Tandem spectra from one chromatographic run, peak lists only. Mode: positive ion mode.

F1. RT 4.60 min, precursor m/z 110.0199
77.9921 , 591
87.0031 , 432
87.0381 , 114
90.0082 , 1000
95.0086 , 557
99.0132 , 483

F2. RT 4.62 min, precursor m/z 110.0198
87.0019 , 173
90.9446 , 139
98.0093 , 377
99.0152 , 403
110.0184 , 1000

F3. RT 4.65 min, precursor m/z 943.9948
96.0452 , 104
258.8117 , 79
290.0895 , 86
301.1787 , 94
303.0598 , 79
306.1043 , 93
306.7733 , 79
341.7531 , 121
345.9785 , 74
366.7138 , 96
454.9748 , 89
462.1555 , 91
536.5667 , 80
553.8578 , 93
612.9182 , 80
653.3521 , 133
704.4067 , 101
769.1039 , 133
879.9404 , 93
882.7940 , 97
886.4619 , 89
943.9894 , 1000

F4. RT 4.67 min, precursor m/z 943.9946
198.1118 , 123
284.1267 , 137
289.9136 , 152
327.1187 , 206
359.2161 , 161
440.8849 , 154
510.7101 , 175
518.9036 , 135
543.2449 , 161
595.3492 , 152
617.2489 , 140
622.8710 , 168
637.2985 , 126
745.0778 , 159
792.9592 , 145
848.4037 , 308
851.5073 , 159
863.6637 , 126
910.1401 , 275
912.4669 , 135
929.5471 , 311
943.9974 , 1000

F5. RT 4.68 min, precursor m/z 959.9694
167.0916 , 435
201.0799 , 190
202.0977 , 397
216.0972 , 388
245.1373 , 312
284.8742 , 283
297.1095 , 274
299.1886 , 232
327.1526 , 240
328.1096 , 367
337.1035 , 367
373.1964 , 409
502.2584 , 430
545.8746 , 274
595.8658 , 266
608.2617 , 274
698.3430 , 325
726.8370 , 300
901.0079 , 308
936.6880 , 604
957.3672 , 604
959.9649 , 1000

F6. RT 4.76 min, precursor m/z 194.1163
135.0458 , 219
159.0236 , 288
171.5652 , 586
194.1152 , 1000

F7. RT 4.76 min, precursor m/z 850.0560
228.1072 , 162
228.9316 , 221
229.1245 , 192
257.9350 , 159
298.9699 , 132
299.9217 , 179
335.9741 , 172
366.9643 , 147
564.9521 , 251
588.9907 , 187
592.0076 , 157
641.8643 , 192
657.9616 , 134
675.9681 , 206
676.9796 , 119
703.0994 , 142
711.0280 , 124
715.0693 , 202
807.9974 , 1000
810.0348 , 221
813.0882 , 244
850.0658 , 361

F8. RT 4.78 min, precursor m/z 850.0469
86.0934 , 246
271.1322 , 175
361.9259 , 206
403.2008 , 139
433.2316 , 157
461.9949 , 149
467.3163 , 115
511.2009 , 137
538.2191 , 161
582.0026 , 121
585.0142 , 194
591.2237 , 141
655.9851 , 109
675.9967 , 155
682.3583 , 129
782.9839 , 177
802.8015 , 149
807.6694 , 135
807.9948 , 1000
809.0103 , 256
810.0253 , 117
850.0501 , 528

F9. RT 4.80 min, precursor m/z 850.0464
136.0782 , 215
228.1219 , 179
230.9331 , 177
251.8281 , 183
318.9125 , 181
329.9689 , 138
337.9390 , 156
363.0347 , 161
472.9629 , 127
494.9022 , 149
521.7524 , 129
675.9734 , 342
692.9564 , 149
702.1863 , 165
708.8090 , 167
757.7158 , 283
774.2090 , 199
780.6773 , 152
807.9230 , 127
808.0009 , 1000
810.1928 , 136
850.0375 , 529

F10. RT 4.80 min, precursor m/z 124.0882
124.0394 , 158
124.0866 , 1000
124.3401 , 42

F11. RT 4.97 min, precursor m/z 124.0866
122.9661 , 194
123.5517 , 197
124.0838 , 1000
124.1187 , 54

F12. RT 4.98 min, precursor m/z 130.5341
111.1338 , 232
113.9571 , 1000

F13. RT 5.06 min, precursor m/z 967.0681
302.0496 , 54
304.1229 , 53
321.9363 , 52
324.1819 , 60
378.0124 , 52
450.2344 , 68
452.9376 , 60
548.8288 , 57
658.9986 , 57
675.9742 , 59
677.9959 , 76
746.4040 , 59
790.0012 , 79
823.0197 , 54
833.9075 , 55
847.4403 , 53
915.8391 , 119
922.0057 , 1000
922.5763 , 62
922.9963 , 197
923.0312 , 154
961.9476 , 71

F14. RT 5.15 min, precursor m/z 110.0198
82.9974 , 424
86.9948 , 532
94.0283 , 290
95.0109 , 382
99.0127 , 1000
110.0212 , 634

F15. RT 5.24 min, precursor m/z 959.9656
126.9448 , 389
230.1219 , 222
292.0987 , 121
350.1552 , 173
367.1442 , 271
407.9612 , 147
415.9768 , 127
650.0917 , 157
655.8831 , 137
657.7692 , 134
678.9874 , 137
746.3906 , 157
761.6675 , 160
855.0349 , 190
871.3644 , 127
874.9686 , 212
880.9431 , 157
881.1082 , 177
904.8633 , 183
947.0056 , 98
957.9895 , 314
959.9720 , 1000

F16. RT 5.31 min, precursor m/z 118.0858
118.0843 , 1000
118.4254 , 27

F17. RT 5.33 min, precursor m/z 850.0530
228.1230 , 152
252.0996 , 121
268.1615 , 137
332.2061 , 150
354.9949 , 154
564.8923 , 167
583.8260 , 399
608.9911 , 112
629.8606 , 130
641.8643 , 143
662.2382 , 110
674.4967 , 130
734.0175 , 126
789.9750 , 141
807.9027 , 150
807.9937 , 1000
808.0410 , 575
808.9760 , 203
809.0220 , 165
812.0427 , 117
825.1356 , 128
850.0519 , 463

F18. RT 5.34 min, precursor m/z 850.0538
82.0236 , 273
223.1608 , 236
242.9762 , 251
248.8155 , 232
339.9469 , 258
345.0206 , 229
359.9644 , 232
363.8881 , 258
417.8399 , 321
433.0223 , 247
443.7095 , 177
471.2699 , 273
479.9915 , 207
655.9772 , 258
695.9966 , 281
739.8100 , 258
757.0245 , 181
807.8952 , 192
807.9329 , 232
808.0067 , 1000
808.9896 , 406
827.1429 , 539

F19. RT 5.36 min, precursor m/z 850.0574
229.1228 , 160
327.8710 , 105
340.9379 , 242
347.9567 , 183
435.8193 , 105
460.9845 , 130
486.2209 , 151
493.2007 , 231
533.6153 , 251
539.6443 , 153
647.0078 , 130
655.9651 , 155
669.0839 , 132
675.9920 , 158
695.7787 , 199
712.0939 , 112
743.8627 , 96
749.9639 , 110
780.1227 , 98
807.9946 , 1000
809.0096 , 135
850.0477 , 578

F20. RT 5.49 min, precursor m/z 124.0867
107.0639 , 119
124.0883 , 1000

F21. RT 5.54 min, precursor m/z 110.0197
99.0176 , 567
110.0186 , 1000

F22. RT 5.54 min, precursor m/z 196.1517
137.0798 , 215
155.1231 , 178
156.9778 , 136
167.0656 , 173
173.1343 , 824
178.1074 , 278
196.1510 , 1000

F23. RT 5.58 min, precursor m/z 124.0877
81.5195 , 414
124.0894 , 1000

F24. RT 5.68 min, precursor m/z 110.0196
87.0014 , 864
99.0118 , 337
110.0222 , 1000

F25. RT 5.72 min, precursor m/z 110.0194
78.1184 , 148
89.5050 , 469
89.6066 , 42
89.7349 , 50
98.5114 , 1000
98.8238 , 40
99.0104 , 162
99.1567 , 37
110.0197 , 610

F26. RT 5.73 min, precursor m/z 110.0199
77.9971 , 500
90.0069 , 483
99.0119 , 453
110.0211 , 1000

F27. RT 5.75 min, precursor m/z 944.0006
83.0231 , 181
228.1149 , 205
365.2162 , 147
395.9869 , 120
410.9570 , 96
494.0374 , 135
552.5784 , 125
581.7370 , 135
620.9810 , 84
639.0370 , 87
685.1825 , 87
739.9874 , 116
762.8813 , 157
783.5745 , 241
804.3990 , 96
813.8687 , 55
878.0714 , 51
879.5903 , 41
881.9357 , 58
883.0038 , 116
905.4990 , 65
943.9980 , 1000

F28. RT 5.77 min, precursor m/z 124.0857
90.9447 , 147
124.0879 , 1000

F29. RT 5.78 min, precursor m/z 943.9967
102.0584 , 235
211.1240 , 105
228.1182 , 140
325.0932 , 128
400.1621 , 118
449.8860 , 113
490.8668 , 72
497.0345 , 120
518.8646 , 74
540.2905 , 103
659.1516 , 76
738.9105 , 157
840.8903 , 101
853.9581 , 126
855.0060 , 151
857.4611 , 103
863.0229 , 93
877.9817 , 80
899.8625 , 111
904.0042 , 130
910.9410 , 153
943.9921 , 1000

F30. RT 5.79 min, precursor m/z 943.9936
159.0932 , 81
227.1148 , 59
297.2333 , 85
302.0369 , 123
302.7532 , 91
340.0193 , 87
366.1491 , 78
396.1867 , 95
483.0249 , 64
517.7908 , 56
562.0818 , 89
694.7874 , 68
712.0167 , 46
764.4371 , 85
765.0012 , 51
835.7666 , 44
866.3251 , 86
894.7767 , 64
894.9722 , 76
902.8790 , 58
941.0173 , 207
943.9989 , 1000

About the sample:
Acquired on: maXis
Run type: blank
Project: skin swabs
